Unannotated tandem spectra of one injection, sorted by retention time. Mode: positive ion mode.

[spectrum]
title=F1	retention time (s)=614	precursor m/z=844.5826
Peak m/z, INTENSITY
117.0909, 1
123.0414, 3
137.0576, 1
181.0836, 1
193.0831, 1
195.1012, 1
197.0786, 2
209.0799, 3
211.0936, 1
237.1091, 1
251.1253, 1
255.1166, 1
267.1203, 2
283.1165, 1
397.1819, 1
425.2181, 1
443.2273, 2
505.3358, 1
563.3762, 1
621.4117, 1
737.4980, 1
844.5820, 100

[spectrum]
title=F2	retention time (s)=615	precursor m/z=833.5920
Peak m/z, INTENSITY
115.0752, 25
117.0904, 59
123.0411, 25
137.0559, 26
157.1226, 27
175.1326, 67
186.1234, 52
197.0782, 29
209.0798, 24
233.1763, 31
331.2104, 26
389.2531, 73
447.2932, 82
505.3351, 67
563.3787, 61
573.4882, 100
574.4905, 38
575.5040, 27
621.4189, 78
679.4594, 65
737.5026, 54
795.5491, 37

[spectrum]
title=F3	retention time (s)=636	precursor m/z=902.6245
Peak m/z, INTENSITY
117.0900, 1
123.0411, 1
157.1018, 1
175.1326, 1
179.0669, 1
181.0833, 1
197.0783, 2
209.1159, 1
215.1406, 1
253.1063, 1
389.2535, 1
447.3006, 2
505.3333, 2
515.2525, 1
563.3748, 1
575.5108, 1
621.4210, 2
679.4649, 1
737.5013, 1
795.5409, 1
853.5775, 1
902.6225, 100

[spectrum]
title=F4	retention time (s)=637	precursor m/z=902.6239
Peak m/z, INTENSITY
117.0913, 1
123.0394, 1
137.0582, 1
181.0832, 1
186.1232, 1
195.1003, 1
197.0798, 1
209.0782, 1
237.1087, 1
267.1174, 1
285.1316, 1
389.2544, 1
447.2908, 1
489.2329, 1
505.3372, 1
563.3755, 1
621.4175, 1
622.0345, 1
679.4573, 1
737.5090, 1
795.5439, 1
902.6246, 100

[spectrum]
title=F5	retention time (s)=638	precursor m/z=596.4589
Peak m/z, INTENSITY
119.0857, 81
123.0421, 62
131.0850, 53
133.1009, 52
135.1165, 51
145.1002, 100
147.1164, 47
151.1110, 51
157.1004, 73
159.1166, 58
171.1169, 54
173.1332, 54
175.1472, 66
183.1160, 49
185.1341, 42
197.1301, 55
209.1331, 58
211.1469, 61
237.1101, 41
310.3122, 48
338.2603, 53
430.3227, 59

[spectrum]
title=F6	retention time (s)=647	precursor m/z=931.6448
Peak m/z, INTENSITY
123.0416, 2
137.0571, 1
175.1319, 1
186.1237, 1
193.0831, 1
197.0771, 1
211.0952, 1
233.1729, 1
237.1114, 1
251.1257, 1
271.1135, 1
381.1886, 1
505.3326, 1
563.3737, 1
621.4122, 2
622.0233, 1
679.4611, 2
737.5035, 1
795.5453, 1
853.5916, 1
929.7474, 1
931.6453, 100

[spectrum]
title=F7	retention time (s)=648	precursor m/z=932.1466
Peak m/z, INTENSITY
99.0817, 1
123.0410, 1
157.1229, 1
197.0779, 1
211.0930, 1
233.1727, 1
253.1024, 1
389.2510, 1
397.1844, 1
447.2893, 1
505.3318, 1
563.3763, 1
621.4202, 1
622.0308, 1
622.4282, 1
679.4634, 1
737.5013, 2
795.5416, 1
853.5965, 1
929.6652, 1
930.6405, 2
932.1471, 100

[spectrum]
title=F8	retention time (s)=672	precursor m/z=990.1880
Peak m/z, INTENSITY
117.0906, 1
123.0409, 1
157.1197, 1
186.1233, 1
197.0777, 1
209.0776, 1
221.1134, 1
237.1088, 1
281.1342, 1
302.2076, 1
389.2506, 1
447.2922, 3
505.3400, 1
621.4180, 1
622.0275, 3
679.4649, 2
680.4537, 1
737.5073, 1
795.5468, 3
912.6443, 1
988.6752, 1
990.1893, 100

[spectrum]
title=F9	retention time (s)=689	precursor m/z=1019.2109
Peak m/z, INTENSITY
117.0940, 1
157.1047, 1
157.1248, 1
175.1319, 1
215.1474, 1
291.2199, 1
389.2507, 1
447.2941, 2
505.3369, 2
563.3773, 2
621.4250, 1
622.0302, 3
679.4607, 3
737.5031, 2
738.5107, 1
795.5482, 2
796.5342, 1
853.6041, 1
854.5853, 1
912.6409, 1
1017.6958, 1
1019.2104, 100

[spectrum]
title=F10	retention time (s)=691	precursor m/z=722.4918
Peak m/z, INTENSITY
383.1430, 2
439.2042, 16
440.2078, 4
495.2669, 88
496.2703, 26
497.2722, 5
551.3290, 100
552.3325, 37
553.3369, 7
607.3919, 90
608.3955, 37
609.3982, 8
663.4540, 60
664.4581, 28
665.4619, 7
685.4362, 23
686.4384, 4

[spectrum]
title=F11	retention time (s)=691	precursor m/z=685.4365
Peak m/z, INTENSITY
329.1585, 1
685.4369, 100

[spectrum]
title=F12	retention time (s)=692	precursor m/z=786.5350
Peak m/z, INTENSITY
122.0969, 8
123.0942, 3
124.0867, 100
125.0596, 5
125.0892, 8
439.2048, 4
495.2668, 28
496.2709, 9
497.2725, 2
551.3282, 43
552.3338, 17
553.3362, 3
607.3915, 44
608.3959, 21
609.3972, 4
663.4556, 36
664.4594, 17
665.4634, 4

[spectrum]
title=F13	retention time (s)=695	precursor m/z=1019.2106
Peak m/z, INTENSITY
179.1058, 1
181.0811, 1
215.1559, 1
237.1450, 1
329.1614, 1
331.2121, 1
389.2485, 1
447.2876, 1
489.2368, 2
563.3844, 2
564.3812, 2
621.4174, 3
622.0356, 5
623.0387, 1
679.4551, 2
737.4973, 2
738.4934, 1
853.5828, 2
911.6354, 2
969.6765, 1
1016.7134, 1
1019.2100, 100

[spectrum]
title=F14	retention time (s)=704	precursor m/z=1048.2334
Peak m/z, INTENSITY
99.0795, 2
101.0961, 1
175.1344, 2
186.1247, 2
206.1410, 2
273.1844, 1
355.0713, 1
505.3327, 2
563.3765, 2
622.0312, 8
622.4192, 1
623.0378, 2
679.4630, 2
680.4636, 1
737.5082, 2
738.5013, 1
795.5491, 1
853.5937, 1
854.5783, 1
911.6437, 1
1045.7443, 1
1048.2294, 100

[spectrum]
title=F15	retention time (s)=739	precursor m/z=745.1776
Peak m/z, INTENSITY
123.0411, 5
137.0571, 4
195.0971, 3
197.0777, 4
209.0782, 4
223.0922, 2
237.1091, 3
253.1012, 2
255.1209, 2
267.1226, 2
325.1595, 2
329.1542, 2
341.1583, 3
345.1581, 2
369.1539, 2
369.1924, 2
385.1818, 3
397.1795, 2
403.1969, 2
415.1899, 2
443.2193, 3
745.1789, 100

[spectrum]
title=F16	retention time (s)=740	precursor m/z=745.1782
Peak m/z, INTENSITY
123.0407, 4
137.0564, 3
179.0653, 2
181.0822, 2
195.1003, 2
197.0757, 2
209.0784, 3
237.1114, 2
251.1293, 2
255.1202, 4
267.1194, 2
295.1540, 2
329.1570, 4
341.1537, 2
369.1932, 3
385.1841, 2
421.2357, 2
425.2154, 2
443.2160, 2
741.6516, 2
743.3684, 2
745.1777, 100

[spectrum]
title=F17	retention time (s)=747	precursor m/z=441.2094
Peak m/z, INTENSITY
121.0621, 17
123.0411, 100
137.0564, 36
177.0893, 24
179.0678, 20
179.1030, 18
181.0828, 37
183.0616, 20
193.0836, 32
195.0997, 31
197.0780, 39
209.0791, 34
223.0929, 30
235.1302, 30
237.1099, 60
251.1286, 28
253.1391, 25
255.1204, 38
267.1200, 21
295.1530, 29
311.1440, 15
439.2312, 27

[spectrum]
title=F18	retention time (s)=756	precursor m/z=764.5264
Peak m/z, INTENSITY
123.0407, 4
137.0576, 2
179.0677, 3
183.0601, 2
197.0771, 5
209.0772, 3
211.0946, 3
223.0946, 3
237.1082, 5
251.1238, 2
255.1217, 3
271.1170, 2
295.1172, 2
329.1562, 4
367.1712, 3
369.1831, 2
385.1866, 3
387.1987, 2
403.1948, 2
421.2199, 2
459.2152, 2
764.5269, 100

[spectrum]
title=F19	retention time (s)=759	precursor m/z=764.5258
Peak m/z, INTENSITY
123.0409, 4
137.0567, 3
153.0530, 2
179.0678, 2
181.0837, 3
195.1004, 2
197.0779, 2
209.0799, 4
237.1106, 3
255.1171, 2
267.1205, 2
281.1349, 2
295.1537, 2
323.1525, 2
365.1977, 2
383.2059, 2
403.1972, 3
407.2007, 2
421.2307, 2
441.2159, 2
467.3079, 2
764.5263, 100

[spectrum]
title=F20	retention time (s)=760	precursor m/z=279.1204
Peak m/z, INTENSITY
123.0400, 10
177.0889, 7
189.0901, 10
191.0682, 12
191.1040, 20
201.0438, 6
219.1008, 11
221.1154, 38
222.1176, 6
223.0976, 9
223.1287, 10
233.1154, 16
277.1042, 34
277.1412, 25
277.1758, 29
279.1194, 100

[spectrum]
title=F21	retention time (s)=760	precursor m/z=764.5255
Peak m/z, INTENSITY
123.0412, 6
137.0566, 3
179.0675, 2
181.0816, 2
193.0837, 2
197.0771, 4
209.0780, 5
237.1091, 2
253.1057, 2
267.1211, 3
311.1488, 2
329.1606, 2
341.1572, 2
349.1647, 2
361.1897, 2
367.1710, 2
369.1555, 2
369.1930, 2
381.1891, 2
409.2201, 2
438.2847, 2
764.5252, 100

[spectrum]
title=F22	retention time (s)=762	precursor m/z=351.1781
Peak m/z, INTENSITY
123.0428, 53
163.0741, 15
179.0694, 27
179.1050, 20
181.0818, 17
193.0839, 24
209.0775, 31
219.0991, 14
223.0946, 22
233.1124, 25
235.0934, 79
235.1297, 22
237.1090, 24
277.1407, 20
291.1185, 24
291.1567, 36
293.1349, 100
294.1390, 20
321.1319, 15
349.1636, 28
349.1952, 59
351.1801, 90

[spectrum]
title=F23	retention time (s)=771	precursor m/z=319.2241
Peak m/z, INTENSITY
123.0808, 10
177.0890, 14
179.0685, 6
191.0688, 23
193.0806, 6
203.1046, 6
209.0740, 5
233.1519, 8
235.1313, 6
259.1293, 7
261.1102, 5
261.1495, 16
263.1640, 24
265.1064, 10
275.1560, 8
303.1556, 7
317.1349, 8
317.2084, 23
319.2236, 100

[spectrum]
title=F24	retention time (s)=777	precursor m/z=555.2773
Peak m/z, INTENSITY
123.0406, 100
137.0582, 56
177.0878, 25
179.0682, 36
181.0829, 65
193.0831, 32
195.0975, 45
197.0797, 35
209.0778, 52
223.0946, 30
237.1097, 68
251.1241, 44
255.1177, 25
267.1222, 33
295.1131, 29
295.1518, 50
297.1295, 27
309.1310, 32
309.1652, 25
311.1437, 41
552.6292, 30
553.2885, 43

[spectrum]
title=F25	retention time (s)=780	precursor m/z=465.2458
Peak m/z, INTENSITY
123.0420, 41
137.0588, 21
153.0520, 24
163.0741, 26
177.0879, 24
179.0689, 29
181.0839, 31
193.0820, 29
195.0990, 26
209.0764, 32
221.1136, 28
223.0939, 47
235.1309, 61
237.1088, 100
251.0883, 23
267.1192, 25
277.1408, 27
293.1338, 23
405.2202, 19
407.2033, 19
463.2653, 35
463.3043, 44

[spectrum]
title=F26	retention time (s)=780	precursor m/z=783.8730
Peak m/z, INTENSITY
123.0422, 7
137.0571, 5
179.0673, 3
181.0854, 3
184.0737, 6
187.0379, 8
197.0801, 4
209.0792, 3
211.0927, 3
223.0917, 3
235.1297, 2
237.1098, 4
253.1038, 3
269.1345, 2
293.1345, 2
381.1859, 2
387.1956, 2
421.2189, 2
425.2145, 4
481.2399, 2
781.7263, 2
783.8726, 100

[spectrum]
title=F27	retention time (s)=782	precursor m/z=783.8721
Peak m/z, INTENSITY
123.0405, 8
137.0573, 4
184.0728, 6
187.0367, 9
193.0846, 3
197.0784, 7
209.0775, 4
211.0940, 3
223.0920, 3
237.1090, 4
251.1246, 3
253.1077, 3
255.1183, 3
295.1516, 3
323.1447, 2
369.1884, 4
381.1889, 3
385.1864, 4
397.1812, 2
425.2209, 3
467.3062, 3
783.8716, 100

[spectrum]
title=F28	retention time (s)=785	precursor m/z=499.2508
Peak m/z, INTENSITY
123.0418, 100
137.0569, 60
177.0887, 28
179.0662, 39
181.0838, 67
193.0820, 42
195.0984, 52
197.0787, 63
209.0792, 63
221.1163, 24
223.0951, 40
235.1295, 30
237.1094, 83
239.0890, 27
251.1240, 43
253.1031, 50
255.1185, 36
267.1212, 41
295.1504, 50
311.1478, 25
497.2662, 35
499.2505, 30

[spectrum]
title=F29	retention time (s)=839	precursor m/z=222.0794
Peak m/z, INTENSITY
105.0706, 6
109.0114, 5
117.0590, 5
120.0820, 4
135.0148, 6
136.0217, 16
150.0362, 35
177.0481, 100
178.0499, 6
179.0428, 6
182.9747, 4
203.0637, 6
222.0789, 4

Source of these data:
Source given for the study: food metagenome
Acquired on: maXis
Run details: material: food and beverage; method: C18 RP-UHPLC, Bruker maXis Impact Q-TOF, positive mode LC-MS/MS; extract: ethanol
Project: Global Foodomics dataset 3500
Keywords: food
